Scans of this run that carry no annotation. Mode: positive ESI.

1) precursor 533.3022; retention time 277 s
# m/z	I(rel)
161.129	476
184.074	999
227.127	595
239.144	582
245.112	606
369.226	547
373.187	559
499.311	595
531.238	582
531.299	511

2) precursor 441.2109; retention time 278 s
# m/z	I(rel)
95.085	126
113.063	171
233.076	177
239.166	136
263.141	145
281.135	133
283.155	152
389.232	142
439.232	563
441.209	999

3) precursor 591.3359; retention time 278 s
# m/z	I(rel)
171.103	638
173.132	657
209.161	555
227.061	555
227.100	527
227.127	999
245.139	749
387.240	546
575.327	462
591.344	647

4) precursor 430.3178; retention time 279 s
# m/z	I(rel)
184.106	261
194.171	307
195.098	216
279.248	221
359.265	250
377.270	397
393.263	335
395.235	255
395.281	999
430.317	295

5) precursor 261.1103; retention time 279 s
# m/z	I(rel)
96.084	130
127.077	140
165.089	140
183.035	125
183.081	125
205.167	155
218.130	170
224.980	155
227.166	130
261.110	999

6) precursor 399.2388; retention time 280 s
# m/z	I(rel)
99.050	205
99.080	215
125.091	215
141.088	200
167.071	282
189.052	195
209.116	420
259.134	179
329.181	210
399.233	999

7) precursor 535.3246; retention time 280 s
# m/z	I(rel)
184.074	292
207.040	183
328.142	162
383.177	190
419.233	387
420.235	218
517.318	197
519.314	165
533.305	595
535.322	999

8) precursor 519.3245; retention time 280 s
# m/z	I(rel)
111.083	188
181.125	168
189.108	240
359.214	195
388.233	253
483.288	246
501.311	181
517.277	366
517.316	257
519.326	999

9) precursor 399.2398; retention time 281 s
# m/z	I(rel)
109.102	297
179.107	224
181.052	212
183.131	375
227.167	230
229.134	218
271.119	272
361.244	351
379.207	279
399.238	999

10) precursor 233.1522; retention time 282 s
# m/z	I(rel)
147.101	82
157.103	38
177.131	82
197.155	70
206.150	58
217.147	91
233.154	999

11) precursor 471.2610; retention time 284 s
# m/z	I(rel)
163.114	85
171.101	109
189.112	85
227.129	999
228.132	88
229.137	97
245.140	429
453.250	393
454.252	202
469.290	97

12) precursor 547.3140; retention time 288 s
# m/z	I(rel)
199.104	452
227.128	999
245.138	623
371.241	410
398.226	444
511.288	760
527.340	461
529.298	990
545.280	563
545.331	478

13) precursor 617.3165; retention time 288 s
# m/z	I(rel)
143.107	454
157.087	388
391.203	487
397.223	413
411.204	999
412.210	429
415.228	635
563.272	396
581.295	826
582.288	562

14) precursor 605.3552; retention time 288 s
# m/z	I(rel)
125.094	482
171.108	598
189.109	437
227.129	500
323.215	401
365.190	446
569.331	651
570.340	544
603.344	544
605.363	999

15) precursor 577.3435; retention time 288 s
# m/z	I(rel)
125.098	734
173.116	590
183.102	722
227.128	843
263.128	626
283.219	770
417.235	999
543.314	710
560.347	674
575.316	747

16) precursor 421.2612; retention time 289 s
# m/z	I(rel)
193.121	545
207.134	467
247.168	493
273.185	506
300.100	467
329.153	532
401.260	934
419.194	584
419.237	999
419.276	610

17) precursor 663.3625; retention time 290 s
# m/z	I(rel)
167.107	464
171.086	526
171.103	482
189.115	464
227.126	999
335.220	580
625.333	580
627.338	500
661.325	535
661.388	571

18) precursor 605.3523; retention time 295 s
# m/z	I(rel)
227.130	846
293.209	510
365.136	510
445.241	459
569.292	999
587.276	581
587.331	703
603.297	469
603.359	500
603.375	826

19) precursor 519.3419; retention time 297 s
# m/z	I(rel)
102.062	316
127.071	358
165.104	316
207.105	358
231.140	425
237.146	316
316.172	333
377.236	325
503.288	466
517.307	999

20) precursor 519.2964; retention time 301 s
# m/z	I(rel)
119.091	168
165.135	181
189.129	194
243.105	172
333.198	198
417.258	177
503.296	172
517.277	220
517.313	999
519.298	521

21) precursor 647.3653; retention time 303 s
# m/z	I(rel)
227.129	693
253.143	532
397.208	556
415.232	749
441.252	999
459.258	572
611.349	951
629.354	660
630.358	628
645.365	685

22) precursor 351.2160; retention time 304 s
# m/z	I(rel)
101.060	250
169.115	235
227.121	250
268.181	309
271.115	250
331.228	235
333.297	235
349.207	588
349.244	242
351.214	999

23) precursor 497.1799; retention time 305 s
# m/z	I(rel)
99.044	95
143.085	95
161.139	110
233.079	125
245.150	123
253.140	105
277.068	143
381.109	123
480.283	113
497.180	999

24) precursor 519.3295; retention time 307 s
# m/z	I(rel)
121.064	172
180.121	172
283.172	187
359.182	231
389.234	221
481.303	300
517.197	182
517.272	438
517.315	477
519.324	999

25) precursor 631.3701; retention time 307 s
# m/z	I(rel)
189.115	524
227.127	999
261.044	542
301.166	360
387.235	463
471.256	585
613.361	719
614.363	353
629.271	548
631.365	695

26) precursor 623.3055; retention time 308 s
# m/z	I(rel)
171.098	362
181.088	322
189.130	314
227.133	338
335.222	306
399.245	306
437.234	362
621.325	524
621.391	999
623.304	999

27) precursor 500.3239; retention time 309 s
# m/z	I(rel)
124.120	292
147.120	292
162.137	292
195.098	292
295.193	999
296.198	400
446.298	284
463.373	338
465.292	384
498.191	530

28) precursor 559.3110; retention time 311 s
# m/z	I(rel)
125.096	500
175.147	571
189.110	560
227.127	999
250.192	530
251.163	540
353.189	520
371.208	846
541.356	510
557.265	510

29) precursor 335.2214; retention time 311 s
# m/z	I(rel)
191.142	232
194.116	256
208.145	240
222.111	232
235.102	279
247.086	225
283.196	248
319.199	240
333.208	279
335.217	999

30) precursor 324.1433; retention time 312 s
# m/z	I(rel)
115.042	182
117.092	197
123.115	226
133.048	182
155.029	413
197.118	177
277.138	418
279.117	241
307.189	197
324.140	999

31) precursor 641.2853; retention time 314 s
# m/z	I(rel)
189.113	213
219.138	163
227.058	280
227.130	373
415.159	175
453.182	198
471.186	186
639.335	207
639.373	157
641.284	999

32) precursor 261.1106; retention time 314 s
# m/z	I(rel)
99.044	124
141.093	134
143.109	177
148.119	158
197.119	129
219.085	110
225.151	105
243.158	143
245.140	201
261.111	999

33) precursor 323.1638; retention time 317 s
# m/z	I(rel)
109.067	102
155.119	127
162.066	107
163.074	161
176.086	155
177.093	166
289.139	113
303.692	104
321.203	138
323.165	999

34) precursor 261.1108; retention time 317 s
# m/z	I(rel)
107.088	64
133.103	116
137.098	78
154.993	73
161.096	75
207.125	81
207.145	73
207.178	87
227.158	67
261.110	999

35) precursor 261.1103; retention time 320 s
# m/z	I(rel)
107.077	190
127.113	177
129.090	170
184.048	143
207.155	184
209.157	143
227.174	177
233.234	150
242.097	279
261.111	999

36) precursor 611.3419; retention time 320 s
# m/z	I(rel)
101.081	173
155.104	185
227.125	308
313.159	169
423.238	190
525.203	173
561.307	185
595.341	270
609.318	198
611.344	999

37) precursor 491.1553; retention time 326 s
# m/z	I(rel)
105.035	115
123.113	77
149.060	264
179.003	100
189.110	77
334.095	999
336.097	104
341.141	81
371.083	125
475.106	183

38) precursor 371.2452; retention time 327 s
# m/z	I(rel)
112.085	198
155.075	198
163.132	182
193.088	230
205.019	219
245.069	187
249.185	187
337.242	203
352.197	182
371.245	999

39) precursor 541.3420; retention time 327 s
# m/z	I(rel)
227.135	740
281.172	490
365.221	564
369.222	740
399.237	675
505.364	638
521.368	462
523.363	462
539.358	564
541.341	999

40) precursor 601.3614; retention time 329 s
# m/z	I(rel)
161.094	401
163.076	373
227.127	999
283.159	383
365.129	439
556.320	448
565.350	476
599.306	598
599.361	467
601.366	495

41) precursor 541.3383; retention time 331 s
# m/z	I(rel)
109.103	756
125.098	495
155.110	513
159.121	513
189.115	452
369.236	712
370.227	417
399.240	999
524.357	530
541.338	565

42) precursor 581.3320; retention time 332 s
# m/z	I(rel)
107.088	187
109.061	182
189.116	192
271.080	212
314.161	217
356.215	187
369.236	187
579.303	335
579.354	320
581.332	999

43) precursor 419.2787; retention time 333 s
# m/z	I(rel)
97.102	339
99.061	205
189.116	189
301.143	244
381.746	250
399.236	189
401.272	205
417.218	350
417.260	233
419.276	999

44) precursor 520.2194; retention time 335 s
# m/z	I(rel)
149.059	412
184.074	999
193.082	335
197.113	405
249.151	335
263.241	545
267.218	272
501.289	342
517.318	475
518.317	419

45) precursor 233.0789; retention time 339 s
# m/z	I(rel)
91.055	248
101.024	264
102.038	136
179.105	168
197.115	216
233.077	999

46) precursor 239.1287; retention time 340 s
# m/z	I(rel)
105.021	172
106.039	133
109.059	111
123.029	150
125.100	111
153.090	133
162.952	183
163.076	999
198.199	189
203.181	122

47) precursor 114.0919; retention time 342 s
# m/z	I(rel)
114.091	999

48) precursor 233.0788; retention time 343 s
# m/z	I(rel)
111.121	212
173.090	174
174.126	159
209.915	45
211.132	257
217.164	204
225.044	212
233.080	999

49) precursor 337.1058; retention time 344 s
# m/z	I(rel)
95.088	172
165.123	178
204.097	287
221.133	166
295.229	178
303.233	166
314.169	207
317.659	184
319.281	264
337.109	999

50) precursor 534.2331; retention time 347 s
# m/z	I(rel)
105.034	156
149.059	999
150.063	144
193.086	447
251.162	120
278.177	114
307.118	330
308.124	123
325.125	132
531.361	144

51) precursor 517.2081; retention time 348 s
# m/z	I(rel)
125.093	175
137.098	189
149.061	999
193.086	467
209.126	137
227.126	168
233.078	192
307.117	275
328.182	130
515.307	213

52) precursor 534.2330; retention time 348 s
# m/z	I(rel)
105.033	426
149.060	999
245.134	293
249.148	395
253.222	350
307.121	484
347.216	305
351.146	299
499.333	280
531.289	293

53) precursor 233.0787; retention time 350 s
# m/z	I(rel)
97.099	428
147.113	306
149.134	448
161.107	774
173.099	367
191.181	591
197.119	999
216.151	367

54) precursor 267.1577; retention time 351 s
# m/z	I(rel)
133.104	166
151.108	172
157.090	187
165.056	140
182.137	135
183.135	140
223.205	146
250.184	172
251.202	219
267.157	999

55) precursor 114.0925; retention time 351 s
# m/z	I(rel)
113.095	162
114.090	999

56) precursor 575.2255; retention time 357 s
# m/z	I(rel)
117.075	229
233.079	311
261.111	270
313.273	214
314.284	408
365.136	999
366.140	597
555.345	275
573.337	214
573.370	229

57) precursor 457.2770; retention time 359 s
# m/z	I(rel)
183.103	188
231.140	280
236.147	194
237.151	223
282.171	251
327.320	245
346.005	228
439.325	342
455.237	251
457.276	999

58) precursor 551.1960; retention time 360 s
# m/z	I(rel)
149.060	999
150.061	158
163.075	91
193.086	630
194.089	136
255.234	91
341.102	240
535.320	105
549.352	174
549.408	102

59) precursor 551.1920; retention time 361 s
# m/z	I(rel)
105.035	188
149.060	999
149.092	75
150.064	186
193.087	487
194.092	115
295.177	64
341.102	206
363.270	66
548.364	66

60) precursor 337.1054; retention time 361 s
# m/z	I(rel)
85.068	250
97.065	297
99.078	223
139.038	230
206.150	230
231.140	209
237.100	263
241.202	277
316.158	216
337.104	999

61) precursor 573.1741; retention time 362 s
# m/z	I(rel)
165.092	185
171.103	246
313.271	223
365.137	999
535.361	199
537.362	218
570.391	194
571.311	218
571.401	204
573.178	980

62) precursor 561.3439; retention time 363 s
# m/z	I(rel)
93.073	378
227.125	354
236.096	330
245.138	307
311.038	315
445.260	346
523.337	322
544.332	354
559.357	370
561.338	999

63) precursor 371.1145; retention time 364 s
# m/z	I(rel)
105.034	917
151.142	113
163.076	999
163.139	148
164.079	173
192.998	154
261.045	120
335.192	120
347.050	117
353.270	132

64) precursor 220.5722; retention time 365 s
# m/z	I(rel)
105.034	999
111.081	276
153.045	219
160.990	268
161.091	252
163.074	544
179.005	284
182.973	211
200.056	260
209.067	366

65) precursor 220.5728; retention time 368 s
# m/z	I(rel)
105.034	999
160.994	581
163.077	309
164.057	281
164.080	263
179.014	272
197.016	254
209.062	245
215.027	436
216.018	254

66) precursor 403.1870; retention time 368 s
# m/z	I(rel)
105.034	241
135.081	70
137.091	80
163.076	999
163.102	78
164.077	173
207.137	73
217.149	87
343.155	129
365.141	80

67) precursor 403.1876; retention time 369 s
# m/z	I(rel)
105.026	208
157.097	175
163.077	999
164.076	506
223.064	208
248.142	208
297.219	234
314.245	234
343.147	208
387.286	182

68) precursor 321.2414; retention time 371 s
# m/z	I(rel)
123.117	131
145.109	159
239.141	131
267.208	199
285.258	199
299.135	204
303.213	136
305.241	125
319.156	142
321.239	999

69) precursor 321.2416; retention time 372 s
# m/z	I(rel)
125.094	273
149.138	203
163.150	211
173.053	226
263.228	320
277.218	211
303.244	336
304.236	320
305.258	219
321.242	999

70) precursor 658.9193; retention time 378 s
# m/z	I(rel)
89.059	752
133.087	965
177.113	606
243.155	618
291.229	999
407.214	606
639.425	719
656.422	674
656.952	618
658.918	999

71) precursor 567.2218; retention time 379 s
# m/z	I(rel)
89.061	107
149.102	77
165.089	78
210.114	70
247.203	70
334.169	74
347.106	67
559.866	89
565.347	70
567.220	999

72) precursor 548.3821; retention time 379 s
# m/z	I(rel)
89.059	999
133.087	628
163.075	515
193.085	484
247.206	659
253.143	587
397.253	525
419.227	556
540.333	618
546.344	546

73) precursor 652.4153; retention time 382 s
# m/z	I(rel)
184.073	999
189.124	333
211.172	464
215.131	377
291.160	412
381.197	350
467.318	526
633.426	350
649.437	377
652.416	473

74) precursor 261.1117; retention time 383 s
# m/z	I(rel)
99.077	108
109.109	100
124.040	120
147.120	140
196.113	144
205.011	132
246.148	108
247.090	136
259.164	80
261.111	999

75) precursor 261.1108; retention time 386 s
# m/z	I(rel)
130.997	220
134.099	262
188.860	213
225.151	269
233.227	156
245.171	92
261.111	999

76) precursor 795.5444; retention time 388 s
# m/z	I(rel)
147.119	79
191.105	75
307.179	63
537.376	86
791.592	93
792.449	68
792.619	66
793.441	72
793.534	274
795.544	999

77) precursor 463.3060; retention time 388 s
# m/z	I(rel)
133.084	218
163.147	103
177.133	112
185.124	115
209.117	106
236.132	115
359.232	106
362.383	112
443.359	146
463.302	999

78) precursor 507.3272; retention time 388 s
# m/z	I(rel)
85.103	119
99.116	132
165.045	115
177.114	119
197.118	108
221.143	108
277.202	122
345.254	112
505.809	129
507.332	999

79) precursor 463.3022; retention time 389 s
# m/z	I(rel)
167.112	186
175.099	206
177.112	281
214.004	186
269.230	176
287.174	166
323.233	166
371.254	286
461.286	371
463.300	999

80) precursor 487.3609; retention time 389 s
# m/z	I(rel)
85.102	105
133.088	182
169.097	110
173.117	105
177.115	124
276.159	110
419.221	107
485.291	135
485.348	223
487.363	999

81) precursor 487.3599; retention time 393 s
# m/z	I(rel)
99.043	39
100.086	34
111.115	54
113.135	34
117.087	35
259.183	34
290.152	34
399.264	37
485.348	138
487.361	999

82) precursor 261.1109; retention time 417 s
# m/z	I(rel)
139.990	113
169.084	149
209.154	155
245.155	144
259.288	134
261.108	999

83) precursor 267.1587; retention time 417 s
# m/z	I(rel)
149.097	117
155.087	181
201.165	207
203.141	106
206.127	181
209.111	138
249.081	101
249.263	85
265.151	170
267.156	999

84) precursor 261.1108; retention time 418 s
# m/z	I(rel)
109.104	166
183.138	132
207.129	126
227.164	115
228.270	57
237.180	166
261.108	999

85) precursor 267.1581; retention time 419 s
# m/z	I(rel)
125.045	201
179.070	142
179.102	186
203.166	171
208.145	149
231.176	142
233.201	231
249.144	194
249.194	246
267.155	999

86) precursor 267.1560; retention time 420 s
# m/z	I(rel)
109.094	184
123.117	116
137.135	221
198.140	123
209.120	153
229.225	165
237.220	153
249.151	178
250.261	233
267.159	999

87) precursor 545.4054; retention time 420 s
# m/z	I(rel)
99.045	114
127.113	120
143.068	124
163.074	120
167.114	117
206.110	105
219.200	114
337.110	130
543.376	136
545.401	999

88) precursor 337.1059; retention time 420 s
# m/z	I(rel)
137.084	93
149.136	89
164.111	144
165.071	113
189.162	113
290.220	93
319.190	109
333.184	136
335.202	117
337.105	999

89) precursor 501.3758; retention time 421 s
# m/z	I(rel)
111.048	100
135.102	98
141.020	100
165.133	103
262.111	106
285.242	126
293.213	123
490.866	106
499.387	165
501.379	999

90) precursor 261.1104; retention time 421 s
# m/z	I(rel)
179.158	93
191.346	78
234.224	160
261.111	999

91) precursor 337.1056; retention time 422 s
# m/z	I(rel)
123.115	127
161.129	82
227.062	92
253.254	103
289.243	96
293.076	92
319.289	79
321.270	92
325.281	82
337.105	999

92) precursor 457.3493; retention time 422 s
# m/z	I(rel)
110.103	116
135.074	120
145.103	146
155.146	150
161.094	123
217.197	123
239.150	131
300.048	120
437.338	138
457.351	999

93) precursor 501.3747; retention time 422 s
# m/z	I(rel)
97.071	148
194.091	139
219.141	143
301.181	143
327.861	139
433.762	174
483.301	139
494.755	143
499.370	239
501.378	999

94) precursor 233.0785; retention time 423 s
# m/z	I(rel)
172.988	167
233.078	999

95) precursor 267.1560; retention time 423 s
# m/z	I(rel)
105.067	151
117.087	180
157.107	187
209.892	165
231.134	172
235.142	180
245.053	172
249.153	359
250.148	144
267.159	999

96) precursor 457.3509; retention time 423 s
# m/z	I(rel)
93.071	128
205.190	113
247.061	117
288.150	144
321.127	120
351.707	124
394.352	120
398.130	113
441.327	109
457.351	999

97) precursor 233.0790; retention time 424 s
# m/z	I(rel)
232.969	65
233.077	999
233.109	205
233.154	156

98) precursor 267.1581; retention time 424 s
# m/z	I(rel)
121.099	225
227.043	139
233.233	165
246.148	245
249.106	146
249.141	119
250.143	324
251.201	271
267.156	999

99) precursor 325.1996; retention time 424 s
# m/z	I(rel)
93.071	118
96.047	201
111.079	124
125.078	154
212.021	118
233.900	142
269.079	142
305.993	124
323.218	160
325.199	999

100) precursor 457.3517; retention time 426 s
# m/z	I(rel)
110.074	165
199.139	200
209.114	188
229.152	165
257.045	176
316.239	176
394.301	170
453.327	182
455.199	170
457.350	999

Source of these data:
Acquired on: maXis
Method: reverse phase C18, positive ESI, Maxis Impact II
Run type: blank
Title: Lululemon clothes study
